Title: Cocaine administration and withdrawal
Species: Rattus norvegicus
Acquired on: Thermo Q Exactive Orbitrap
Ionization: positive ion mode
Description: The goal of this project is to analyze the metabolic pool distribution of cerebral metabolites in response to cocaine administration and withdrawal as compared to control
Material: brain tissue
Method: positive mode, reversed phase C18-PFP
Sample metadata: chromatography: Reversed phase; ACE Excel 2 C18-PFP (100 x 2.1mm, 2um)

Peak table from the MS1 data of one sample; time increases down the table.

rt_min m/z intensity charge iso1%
4.56 919.2 3.8e4 - -
4.56 583.8 3.3e4 - -
4.57 890.4 1.3e5 1 24
4.57 595.0 1.2e5 1 37
4.57 895.4 1.2e5 - -
4.57 833.1 1.1e5 - -
4.57 902.9 9.3e4 1 60
4.57 907.8 6.1e4 - -
4.57 910.2 5.5e4 1 85
4.57 489.4 5.0e4 - -
4.57 916.6 5.0e4 - -
4.57 479.7 3.7e4 - -
4.57 913.7 3.2e4 - -
4.57 408.3 1.3e5 1 34
4.57 606.2 1.3e5 - -
4.57 889.8 1.2e5 - -
4.57 821.9 1.2e5 1 50
4.57 601.9 8.0e4 1 27
4.57 829.3 7.2e4 1 23
4.57 834.7 5.3e4 1 82
4.57 488.4 4.4e4 - -
4.57 842.8 4.1e4 1 80
4.57 597.5 3.9e4 - -
4.57 836.4 3.2e4 - -
4.58 833.7 6.1e4 - -
4.58 608.7 6.0e4 1 28
4.58 498.3 5.6e4 - -
4.58 211.2 4.9e4 - -
4.58 593.3 4.8e4 - -
4.58 490.2 4.1e4 - -
4.58 588.9 3.4e4 - -
4.59 617.2 1.3e5 1 41
4.59 497.3 6.6e4 - -
4.59 174.3 4.8e4 - -
4.59 619.5 4.0e4 - -
4.59 816.6 3.7e4 - -
4.59 628.2 1.1e5 1 45
4.59 506.0 8.2e4 1 42
4.59 507.0 8.1e4 1 29
4.59 623.9 5.2e4 1 43
